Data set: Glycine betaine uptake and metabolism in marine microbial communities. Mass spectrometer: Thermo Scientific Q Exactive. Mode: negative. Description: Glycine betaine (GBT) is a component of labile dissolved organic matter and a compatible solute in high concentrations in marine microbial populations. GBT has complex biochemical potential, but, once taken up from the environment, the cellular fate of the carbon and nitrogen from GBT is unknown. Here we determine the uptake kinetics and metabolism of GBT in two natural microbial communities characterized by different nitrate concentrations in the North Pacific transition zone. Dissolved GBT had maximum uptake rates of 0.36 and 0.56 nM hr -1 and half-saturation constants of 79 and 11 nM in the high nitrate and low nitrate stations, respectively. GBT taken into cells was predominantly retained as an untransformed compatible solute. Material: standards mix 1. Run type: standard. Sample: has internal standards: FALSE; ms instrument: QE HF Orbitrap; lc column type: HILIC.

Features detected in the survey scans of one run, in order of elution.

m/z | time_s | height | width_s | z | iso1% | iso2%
133.040 | 999 | 1.7e5 | 29 | - | - | -
134.981 | 999 | 1.1e5 | 23 | - | - | -
256.911 | 1000 | 1.3e5 | 21 | - | - | -
129.091 | 1000 | 1.2e5 | 9 | - | - | -
117.018 | 1001 | 1.1e5 | 16 | - | - | -
61.002 | 1003 | 8.1e5 | 10 | - | - | -
116.927 | 1003 | 3.3e5 | 58 | - | - | -
164.046 | 1003 | 7.7e4 | 8 | - | - | -
61.027 | 1005 | 3.0e5 | 29 | - | - | -
112.998 | 1005 | 1.4e5 | 38 | - | - | -
88.003 | 1005 | 1.3e5 | 13 | - | - | -
94.992 | 1005 | 1.1e5 | 34 | - | - | -
116.933 | 1007 | 8.1e4 | 7 | - | - | -
190.073 | 1009 | 1.8e5 | 20 | - | - | -
161.046 | 1009 | 1.6e5 | 20 | - | - | -
138.019 | 1009 | 9.4e4 | 7 | - | - | -
84.008 | 1010 | 1.7e5 | 57 | - | - | -
147.067 | 1011 | 3.2e5 | 22 | - | - | -
60.979 | 1012 | 1.9e5 | 27 | - | - | -
210.078 | 1012 | 1.5e5 | 14 | - | - | -
171.138 | 1012 | 1.0e5 | 6 | - | - | -
118.040 | 1013 | 5.6e5 | 20 | - | - | -
206.952 | 1013 | 1.1e5 | 21 | - | - | -
198.078 | 1015 | 1.8e5 | 20 | - | - | -
123.901 | 1015 | 1.4e5 | 45 | - | - | -
150.030 | 1015 | 9.3e4 | 8 | - | - | -
135.944 | 1016 | 1.7e5 | 80 | - | - | -
115.039 | 1016 | 1.7e5 | 36 | - | - | -
129.091 | 1016 | 1.1e5 | 5 | - | - | -
82.029 | 1017 | 7.6e5 | 11 | - | - | -
150.066 | 1017 | 5.3e5 | 9 | - | - | -
95.024 | 1017 | 4.9e5 | 27 | - | - | -
124.051 | 1017 | 4.1e5 | 13 | - | - | -
186.078 | 1017 | 3.9e5 | 22 | - | - | -
162.066 | 1017 | 3.5e5 | 22 | - | - | -
160.051 | 1017 | 2.4e5 | 30 | - | - | -
96.008 | 1017 | 1.7e5 | 18 | - | - | -
166.061 | 1017 | 1.6e5 | 30 | - | - | -
96.056 | 1017 | 1.5e5 | 36 | - | - | -
213.089 | 1017 | 1.2e5 | 7 | - | - | -
76.969 | 1018 | 1.4e5 | 34 | - | - | -
111.019 | 1019 | 2.2e5 | 16 | - | - | -
173.083 | 1019 | 1.8e5 | 25 | - | - | -
113.034 | 1019 | 1.5e5 | 8 | - | - | -
201.078 | 1019 | 1.4e5 | 11 | - | - | -
121.051 | 1020 | 5.3e5 | 14 | - | - | -
216.089 | 1020 | 1.6e5 | 35 | - | - | -
190.974 | 1020 | 1.3e5 | 16 | - | - | -
205.073 | 1020 | 1.2e5 | 9 | - | - | -
135.055 | 1020 | 1.1e5 | 6 | - | - | -
122.035 | 1021 | 8.4e5 | 12 | - | - | -
148.051 | 1021 | 8.1e5 | 12 | - | - | -
136.051 | 1021 | 7.9e5 | 9 | - | - | -
163.062 | 1021 | 7.2e5 | 12 | - | - | -
66.009 | 1021 | 6.6e5 | 4 | - | - | -
131.035 | 1021 | 6.3e5 | 14 | - | - | -
82.040 | 1021 | 6.0e5 | 5 | - | - | -
107.024 | 1021 | 5.1e5 | 5 | - | - | -
130.040 | 1021 | 4.7e5 | 14 | - | - | -
111.055 | 1021 | 4.4e5 | 9 | - | - | -
110.035 | 1021 | 4.2e5 | 17 | - | - | -
175.062 | 1021 | 4.0e5 | 13 | - | - | -
99.019 | 1021 | 3.3e5 | 18 | - | - | -
97.040 | 1021 | 3.3e5 | 6 | - | - | -
152.046 | 1021 | 2.1e5 | 23 | - | - | -
123.019 | 1021 | 2.0e5 | 9 | - | - | -
173.046 | 1021 | 1.7e5 | 17 | - | - | -
127.050 | 1021 | 1.5e5 | 16 | - | - | -
165.077 | 1021 | 1.5e5 | 7 | - | - | -
100.039 | 1021 | 1.5e5 | 18 | - | - | -
140.046 | 1021 | 1.3e5 | 18 | - | - | -
94.029 | 1021 | 1.2e5 | 6 | - | - | -
61.017 | 1022 | 8.4e5 | 8 | - | - | -
61.998 | 1022 | 2.0e5 | 20 | - | - | -
222.915 | 1022 | 1.2e5 | 9 | - | - | -
101.023 | 1023 | 1.4e5 | 8 | - | - | -
191.093 | 1023 | 1.1e5 | 6 | - | - | -
129.091 | 1024 | 1.2e5 | 15 | - | - | -
138.019 | 1024 | 8.5e4 | 9 | - | - | -
120.056 | 1024 | 5.6e5 | 25 | - | - | -
133.040 | 1024 | 1.6e5 | 26 | - | - | -
89.013 | 1024 | 1.6e5 | 11 | - | - | -
146.035 | 1024 | 1.5e5 | 11 | - | - | -
243.100 | 1024 | 8.3e4 | 5 | - | - | -
90.009 | 1026 | 2.9e5 | 14 | - | - | -
61.037 | 1026 | 1.9e5 | 14 | - | - | -
141.000 | 1027 | 1.0e5 | 7 | - | - | -
166.054 | 1028 | 1.1e5 | 11 | - | - | -
61.002 | 1029 | 8.2e5 | 5 | - | - | -
60.870 | 1030 | 7.6e5 | 8 | - | - | -
80.011 | 1030 | 1.3e5 | 22 | - | - | -
124.051 | 1031 | 3.8e5 | 13 | - | - | -
164.046 | 1031 | 1.3e5 | 7 | - | - | -
101.034 | 1031 | 1.1e5 | 4 | - | - | -
60.957 | 1032 | 3.1e5 | 71 | - | - | -
122.966 | 1032 | 1.0e5 | 24 | - | - | -
138.030 | 1033 | 1.4e5 | 15 | - | - | -
172.976 | 1034 | 2.4e5 | 33 | - | - | -
172.062 | 1034 | 2.0e5 | 11 | - | - | -
116.024 | 1034 | 1.9e5 | 7 | - | - | -
107.037 | 1034 | 1.4e5 | 10 | - | - | -
198.956 | 1034 | 1.1e5 | 15 | - | - | -
61.027 | 1035 | 2.9e5 | 35 | - | - | -
190.974 | 1035 | 1.2e5 | 12 | - | - | -
96.969 | 1037 | 1.5e5 | 43 | - | - | -
112.998 | 1037 | 1.4e5 | 25 | - | - | -
72.992 | 1037 | 1.3e5 | 13 | - | - | -
108.056 | 1037 | 8.0e4 | 10 | - | - | -
188.954 | 1038 | 1.2e5 | 14 | - | - | -
171.138 | 1038 | 1.2e5 | 34 | - | - | -
67.029 | 1039 | 2.0e5 | 8 | - | - | -
166.061 | 1039 | 1.4e5 | 5 | - | - | -
96.008 | 1039 | 1.4e5 | 13 | - | - | -
140.046 | 1039 | 1.4e5 | 9 | - | - | -
89.013 | 1039 | 7.0e4 | 5 | - | - | -
137.035 | 1040 | 1.6e5 | 13 | - | - | -
304.920 | 1040 | 8.5e4 | 13 | - | - | -
65.013 | 1041 | 7.6e5 | 12 | - | - | -
68.013 | 1041 | 7.1e5 | 9 | - | - | -
148.051 | 1041 | 5.7e5 | 13 | - | - | -
66.009 | 1041 | 5.7e5 | 7 | - | - | -
122.035 | 1041 | 4.7e5 | 13 | - | - | -
82.029 | 1041 | 4.5e5 | 6 | - | - | -
82.040 | 1041 | 3.7e5 | 10 | - | - | -
108.019 | 1041 | 2.6e5 | 10 | - | - | -
111.019 | 1041 | 2.1e5 | 9 | - | - | -
198.078 | 1041 | 1.9e5 | 12 | - | - | -
113.035 | 1041 | 1.8e5 | 5 | - | - | -
97.040 | 1041 | 1.8e5 | 11 | - | - | -
158.046 | 1041 | 1.7e5 | 6 | - | - | -
177.077 | 1041 | 1.7e5 | 10 | - | - | -
146.071 | 1041 | 1.6e5 | 11 | - | - | -
173.083 | 1041 | 1.4e5 | 7 | - | - | -
135.056 | 1041 | 1.1e5 | 11 | - | - | -
100.039 | 1041 | 1.0e5 | 11 | - | - | -
171.067 | 1042 | 4.1e5 | 5 | - | - | -
166.053 | 1042 | 9.1e4 | 13 | - | - | -
88.003 | 1043 | 1.7e5 | 100 | - | - | -
117.018 | 1043 | 1.0e5 | 13 | - | - | -
80.011 | 1043 | 9.4e4 | 5 | - | - | -
84.008 | 1046 | 1.5e5 | 21 | - | - | -
162.959 | 1046 | 1.0e5 | 9 | - | - | -
60.974 | 1047 | 1.9e5 | 30 | - | - | -
108.039 | 1047 | 9.7e4 | 8 | - | - | -
280.906 | 1048 | 1.3e5 | 33 | - | - | -
222.915 | 1048 | 1.0e5 | 21 | - | - | -
129.091 | 1049 | 1.2e5 | 11 | - | - | -
116.024 | 1051 | 2.8e5 | 13 | - | - | -
210.078 | 1051 | 1.9e5 | 15 | - | - | -
228.089 | 1051 | 1.2e5 | 8 | - | - | -
76.969 | 1051 | 1.1e5 | 10 | - | - | -
130.040 | 1052 | 5.9e5 | 14 | - | - | -
147.067 | 1052 | 3.3e5 | 26 | - | - | -
227.855 | 1052 | 2.1e5 | 13 | - | - | -
225.089 | 1052 | 1.9e5 | 17 | - | - | -
72.008 | 1052 | 1.5e5 | 37 | - | - | -
214.080 | 1052 | 1.4e5 | 24 | - | - | -
141.001 | 1052 | 9.5e4 | 11 | - | - | -
66.009 | 1053 | 7.3e5 | 8 | - | - | -
104.024 | 1053 | 1.9e5 | 6 | - | - | -
138.030 | 1053 | 1.8e5 | 13 | - | - | -
165.077 | 1053 | 1.7e5 | 5 | - | - | -
61.009 | 1053 | 1.6e5 | 27 | - | - | -
108.056 | 1053 | 1.5e5 | 7 | - | - | -
191.093 | 1053 | 1.1e5 | 9 | - | - | -
134.981 | 1053 | 9.6e4 | 16 | - | - | -
157.051 | 1054 | 6.1e5 | 6 | - | - | -
105.045 | 1054 | 5.9e5 | 9 | - | - | -
146.071 | 1054 | 2.4e5 | 10 | - | - | -
133.040 | 1054 | 2.2e5 | 23 | - | - | -
135.055 | 1054 | 1.8e5 | 11 | - | - | -
61.027 | 1054 | 1.6e5 | 4 | - | - | -
134.071 | 1054 | 1.3e5 | 8 | - | - | -
200.094 | 1054 | 1.3e5 | 12 | - | - | -
61.037 | 1054 | 1.2e5 | 11 | - | - | -
119.060 | 1054 | 1.2e5 | 7 | - | - | -
100.003 | 1054 | 1.2e5 | 15 | - | - | -
122.035 | 1055 | 8.6e5 | 15 | - | - | -
134.035 | 1055 | 8.1e5 | 15 | - | - | -
120.056 | 1055 | 7.2e5 | 15 | - | - | -
81.045 | 1055 | 7.1e5 | 14 | - | - | -
107.024 | 1055 | 7.0e5 | 6 | - | - | -
95.024 | 1055 | 6.4e5 | 9 | - | - | -
82.040 | 1055 | 6.3e5 | 15 | - | - | -
124.051 | 1055 | 5.8e5 | 9 | - | - | -
111.055 | 1055 | 5.6e5 | 8 | - | - | -
150.066 | 1055 | 5.6e5 | 19 | - | - | -
159.067 | 1055 | 5.5e5 | 7 | - | - | -
110.035 | 1055 | 5.2e5 | 14 | - | - | -
123.055 | 1055 | 5.1e5 | 15 | - | - | -
175.062 | 1055 | 5.0e5 | 18 | - | - | -
65.997 | 1055 | 4.8e5 | 8 | - | - | -
121.040 | 1055 | 4.4e5 | 19 | - | - | -
98.024 | 1055 | 4.4e5 | 17 | - | - | -
149.046 | 1055 | 4.4e5 | 6 | - | - | -
108.019 | 1055 | 4.3e5 | 14 | - | - | -
138.066 | 1055 | 4.0e5 | 14 | - | - | -
189.078 | 1055 | 4.0e5 | 16 | - | - | -
177.077 | 1055 | 3.8e5 | 16 | - | - | -
97.040 | 1055 | 3.7e5 | 20 | - | - | -
